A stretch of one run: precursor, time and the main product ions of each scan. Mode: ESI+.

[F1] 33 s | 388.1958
**LARGE, 20-100%** 105.0695 / 106.0739
**MEDIUM, 5-20%** 121.0661
**SMALL, 0-5%** 77.0392 / 147.0612 / 129.0554

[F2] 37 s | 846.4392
**LARGE, 20-100%** 415.2110 / 432.2380
**MEDIUM, 5-20%** 846.4413 / 119.0859 / 281.1388

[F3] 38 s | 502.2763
**LARGE, 20-100%** 502.2800
**MEDIUM, 5-20%** 88.0765 / 415.2098 / 119.0837
**SMALL, 0-5%** 281.1337 / 415.2462 / 485.2482 / 431.3145 / 279.2361 / 485.3657 / 88.1004 / 135.0791

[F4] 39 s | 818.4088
**LARGE, 20-100%** 415.2100 / 432.2355 / 387.1785
**MEDIUM, 5-20%** 818.4083 / 404.2061 / 119.0854 / 281.1383

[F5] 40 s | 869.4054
**LARGE, 20-100%** 455.1675 / 454.1696 / 453.1658

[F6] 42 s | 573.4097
**LARGE, 20-100%** 513.1779 / 573.4086
**MEDIUM, 5-20%** 453.1571 / 564.9009
**SMALL, 0-5%** 133.0862

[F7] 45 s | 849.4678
**LARGE, 20-100%** 416.2144 / 417.2167 / 415.2097 / 433.2403 / 434.2434 / 418.2193 / 432.2382 / 435.2451
**MEDIUM, 5-20%** 119.0853 / 120.0885 / 281.1374 / 435.1610
**SMALL, 0-5%** 135.0812 / 437.1880

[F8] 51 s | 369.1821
**LARGE, 20-100%** 313.1202 / 369.1847
**MEDIUM, 5-20%** 257.0569 / 83.0508 / 175.0146

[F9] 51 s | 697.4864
**LARGE, 20-100%** 697.4913
**MEDIUM, 5-20%** 437.1939 / 453.1717 / 503.3270
**SMALL, 0-5%** 688.9817 / 573.1192 / 177.1140 / 693.2787 / 147.1004 / 688.9507 / 59.0528 / 307.7261 / 503.3412 / 115.1142

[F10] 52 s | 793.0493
**LARGE, 20-100%** 793.0500
**SMALL, 0-5%** 147.1087 / 159.1371 / 161.1152 / 453.1619 / 409.1720 / 145.1213 / 663.4638 / 89.0615 / 191.1344 / 235.1568 / 177.1079

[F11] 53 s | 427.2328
**LARGE, 20-100%** 427.2357 / 59.0629
**MEDIUM, 5-20%** 410.3393 / 410.3200
**SMALL, 0-5%** 283.1810

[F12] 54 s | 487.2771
**LARGE, 20-100%** 487.2809
**MEDIUM, 5-20%** 59.0627
**SMALL, 0-5%** 470.3618 / 470.2402 / 442.2035 / 469.3629 / 452.3305 / 119.0846

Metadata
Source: Homo sapiens
Study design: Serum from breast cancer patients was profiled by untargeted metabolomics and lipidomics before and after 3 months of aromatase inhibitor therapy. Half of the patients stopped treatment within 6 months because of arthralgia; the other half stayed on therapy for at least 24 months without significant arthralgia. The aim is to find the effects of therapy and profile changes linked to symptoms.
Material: serum
Time: baseline
Clinical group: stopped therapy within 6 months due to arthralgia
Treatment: before aromatase inhibitor therapy
Method: positive mode
Project: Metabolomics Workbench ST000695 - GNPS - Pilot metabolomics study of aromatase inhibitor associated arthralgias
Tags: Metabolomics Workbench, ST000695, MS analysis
